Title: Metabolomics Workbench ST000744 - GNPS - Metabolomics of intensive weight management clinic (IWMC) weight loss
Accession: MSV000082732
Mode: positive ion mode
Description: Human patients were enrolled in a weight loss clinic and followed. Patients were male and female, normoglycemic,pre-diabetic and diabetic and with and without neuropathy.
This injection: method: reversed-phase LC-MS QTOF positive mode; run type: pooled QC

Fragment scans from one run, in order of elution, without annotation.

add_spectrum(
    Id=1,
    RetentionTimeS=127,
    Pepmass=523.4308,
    msms={59.0619: 5, 86.0975: 4, 102.1264: 2, 104.1092: 8, 105.1150: 2, 166.0658: 2, 184.0734: 58, 185.0742: 17, 339.2896: 4, 340.3082: 3, 381.3149: 2, 393.0890: 8, 394.0867: 3, 403.3580: 3, 450.1534: 14, 450.1772: 3, 469.4105: 5, 487.3387: 2, 487.4042: 5, 487.4299: 6, 505.3265: 15, 505.3425: 7, 505.3676: 8, 505.4315: 44, 523.4332: 100}
)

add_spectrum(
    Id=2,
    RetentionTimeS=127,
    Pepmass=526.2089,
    msms={89.0602: 5, 133.0854: 9, 177.1105: 4, 184.0725: 25, 185.0764: 9, 186.0777: 6, 223.0507: 8, 327.2028: 39, 397.0572: 3, 453.1217: 24, 509.1856: 100, 509.4049: 21}
)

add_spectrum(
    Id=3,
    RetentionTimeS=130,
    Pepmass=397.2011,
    msms={113.0574: 1, 119.0859: 45, 133.0662: 2, 135.0794: 3, 196.1224: 2, 197.1222: 2, 199.1068: 2, 207.1022: 3, 217.1186: 4, 263.1285: 17, 287.1454: 2, 295.1951: 12, 296.2003: 34, 315.1611: 7, 336.2155: 2, 337.2285: 3, 356.2106: 8, 380.3255: 2, 380.3410: 2, 397.2038: 100}
)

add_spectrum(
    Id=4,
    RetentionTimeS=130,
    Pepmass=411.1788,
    msms={133.0656: 79, 135.0756: 6, 137.1325: 5, 296.1904: 14, 310.1676: 93, 327.0857: 17, 351.1906: 21, 351.2223: 19, 393.2441: 5, 393.3729: 24, 411.1820: 100}
)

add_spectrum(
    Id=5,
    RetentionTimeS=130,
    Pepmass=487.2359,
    msms={151.0499: 3, 178.9997: 1, 217.0976: 8, 235.1083: 20, 281.0686: 15, 427.2268: 2, 427.2972: 1, 431.1675: 1, 443.3207: 1, 444.2558: 1, 452.3649: 1, 469.4191: 1, 470.3802: 1, 485.6793: 1, 487.2379: 100}
)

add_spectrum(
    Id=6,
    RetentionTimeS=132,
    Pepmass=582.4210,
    msms={184.0724: 33, 506.3554: 4, 524.3704: 100, 582.4227: 20}
)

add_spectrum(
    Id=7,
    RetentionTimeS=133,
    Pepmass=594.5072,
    msms={184.0703: 3, 279.2268: 11, 391.3599: 3, 447.3525: 4, 536.3770: 7, 541.4605: 8, 541.4775: 3, 553.4286: 4, 558.4637: 11, 559.4719: 100, 576.4777: 25, 577.4767: 34}
)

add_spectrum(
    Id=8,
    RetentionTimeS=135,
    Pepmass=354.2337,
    msms={103.0783: 4, 295.1945: 100, 296.1974: 9, 313.1986: 8, 336.2206: 5, 337.2708: 6, 337.3175: 3, 354.2343: 25}
)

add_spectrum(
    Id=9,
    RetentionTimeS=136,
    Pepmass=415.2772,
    msms={119.0851: 6, 295.1951: 100, 313.2014: 3, 355.2166: 19, 355.2558: 3, 415.2781: 21}
)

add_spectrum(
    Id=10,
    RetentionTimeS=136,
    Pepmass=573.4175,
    msms={104.1097: 1, 145.0958: 1, 217.0550: 1, 261.0382: 1, 279.2297: 1, 317.1772: 1, 401.3450: 1, 453.1873: 12, 459.3560: 2, 513.2902: 1, 513.3220: 4, 513.3484: 1, 514.3011: 1, 537.4124: 1, 554.3520: 3, 555.4241: 7, 555.4661: 3, 571.6489: 1, 573.4180: 100}
)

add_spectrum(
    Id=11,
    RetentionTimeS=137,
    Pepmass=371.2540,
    msms={59.0638: 11, 129.0522: 1, 268.2645: 4, 313.1722: 9, 330.2022: 6, 371.2537: 100}
)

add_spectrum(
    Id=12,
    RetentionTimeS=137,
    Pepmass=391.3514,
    msms={59.0630: 8, 71.0873: 6, 149.0229: 100, 167.0342: 8, 261.1540: 5, 279.1573: 9, 391.3499: 22}
)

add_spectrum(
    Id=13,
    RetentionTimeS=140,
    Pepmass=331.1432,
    msms={91.0552: 7, 92.0583: 4, 98.9842: 4, 147.0780: 3, 149.0218: 7, 150.0273: 4, 193.1030: 3, 205.1002: 11, 219.1169: 6, 220.1239: 88, 221.0979: 5, 223.1478: 3, 225.0719: 5, 234.1410: 6, 235.1479: 73, 236.1206: 12, 237.1607: 5, 251.1490: 8, 252.9932: 5, 281.1175: 3, 282.2588: 3, 313.1423: 3, 314.1509: 12, 314.1698: 4, 331.1464: 100}
)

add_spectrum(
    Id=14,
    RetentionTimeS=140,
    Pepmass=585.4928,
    msms={89.0596: 14, 133.0858: 28, 134.0899: 7, 177.1119: 15, 178.1151: 7, 221.1366: 4, 283.1753: 3, 327.2016: 5, 328.2076: 4, 371.2274: 90, 372.2312: 100, 526.3741: 4, 527.3805: 40, 554.3412: 5, 555.3366: 6, 568.4517: 29}
)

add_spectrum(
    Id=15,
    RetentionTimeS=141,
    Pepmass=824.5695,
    msms={465.2348: 16, 487.2759: 15, 546.3514: 87, 547.3489: 3, 562.3262: 3, 568.3398: 12, 720.2922: 3, 720.3333: 3, 824.5714: 100}
)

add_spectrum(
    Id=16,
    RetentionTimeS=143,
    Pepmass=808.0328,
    msms={487.2782: 21, 546.3547: 100, 547.3551: 6, 808.0332: 28}
)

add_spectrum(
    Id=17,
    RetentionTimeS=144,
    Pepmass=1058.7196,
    msms={104.1066: 1, 487.2753: 2, 524.3693: 9, 525.3635: 1, 526.3873: 1, 538.3947: 1, 546.3533: 5, 797.0187: 1, 1047.7317: 29, 1048.7242: 4, 1048.7559: 2, 1058.7239: 100}
)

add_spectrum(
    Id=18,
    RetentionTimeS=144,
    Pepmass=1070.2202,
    msms={487.2812: 27, 488.2856: 11, 546.3521: 100, 547.3520: 58, 1070.2197: 72}
)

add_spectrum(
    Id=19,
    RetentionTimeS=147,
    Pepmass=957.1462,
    msms={104.1071: 5, 487.2798: 9, 546.3543: 42, 547.3536: 5, 616.1938: 2, 617.1821: 5, 816.0176: 17, 816.5131: 5, 816.5461: 2, 901.4838: 3, 902.4675: 1, 957.1456: 100}
)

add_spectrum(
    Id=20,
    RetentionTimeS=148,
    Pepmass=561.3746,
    msms={59.0627: 3, 543.4752: 1, 544.4706: 1, 561.3765: 100}
)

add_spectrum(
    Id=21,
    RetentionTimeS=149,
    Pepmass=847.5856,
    msms={104.1061: 1, 184.0707: 2, 219.1705: 1, 422.7960: 1, 465.2332: 1, 479.3488: 1, 487.2774: 3, 524.3605: 1, 525.3716: 1, 546.3563: 14, 546.8447: 1, 547.3528: 3, 562.3178: 1, 563.3180: 1, 564.3100: 1, 564.8377: 3, 565.3129: 1, 569.2281: 4, 569.2609: 1, 569.4215: 2, 617.4865: 1, 659.2911: 3, 706.4427: 2, 763.4675: 3, 785.5430: 1, 787.3349: 1, 787.4118: 2, 787.4901: 3, 787.5404: 1, 787.5697: 2, 811.5399: 1, 817.5439: 1, 829.4908: 1, 829.5572: 3, 844.8872: 1, 847.5776: 100}
)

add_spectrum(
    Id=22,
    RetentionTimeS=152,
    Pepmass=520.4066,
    msms={147.0199: 10, 175.0159: 4, 184.0738: 4, 241.0643: 5, 321.0278: 30, 377.0925: 90, 419.3147: 3, 433.1524: 35, 459.2066: 5, 467.3802: 3, 479.1905: 4, 503.2315: 100, 503.4048: 28}
)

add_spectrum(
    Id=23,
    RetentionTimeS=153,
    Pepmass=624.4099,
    msms={59.0621: 47, 553.4652: 12, 564.1786: 100, 571.4736: 38, 589.4709: 77, 606.3777: 26, 607.5287: 26}
)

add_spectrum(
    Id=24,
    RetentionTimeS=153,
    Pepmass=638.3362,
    msms={337.0246: 7, 338.0266: 3, 393.0868: 4, 394.0905: 5, 470.1204: 4, 525.1821: 8, 526.1831: 24, 581.2420: 15, 582.2461: 100, 621.3093: 4}
)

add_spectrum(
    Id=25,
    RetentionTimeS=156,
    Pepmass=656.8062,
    msms={525.1796: 4, 527.1923: 6, 581.2490: 14, 582.2464: 9, 583.2520: 36, 637.3063: 52, 639.3115: 100, 640.3142: 10, 654.3375: 8, 656.8105: 20}
)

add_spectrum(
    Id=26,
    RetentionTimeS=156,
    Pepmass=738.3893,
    msms={101.1080: 4, 102.0908: 9, 102.1283: 93, 525.1815: 8, 581.2448: 41, 637.3069: 100, 659.2790: 4}
)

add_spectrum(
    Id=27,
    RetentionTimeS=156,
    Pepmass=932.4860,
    msms={581.2420: 15, 637.3062: 100, 654.3330: 53, 932.4930: 12}
)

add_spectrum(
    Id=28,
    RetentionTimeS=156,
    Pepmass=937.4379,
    msms={301.1412: 34, 659.2866: 93, 937.4407: 100}
)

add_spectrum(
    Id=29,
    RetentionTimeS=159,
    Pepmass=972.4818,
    msms={581.2443: 15, 637.3055: 100, 638.3095: 13, 654.3329: 34, 655.3323: 4, 972.4814: 27}
)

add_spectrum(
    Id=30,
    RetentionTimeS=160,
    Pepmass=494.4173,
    msms={59.0643: 3, 102.1246: 4, 277.2099: 4, 279.2357: 6, 335.2968: 7, 343.2721: 15, 417.3795: 11, 423.3660: 7, 431.3798: 4, 431.3961: 27, 441.3562: 10, 441.3781: 28, 458.3622: 4, 459.3839: 20, 459.4143: 4, 476.2161: 16, 476.2365: 29, 477.3947: 100}
)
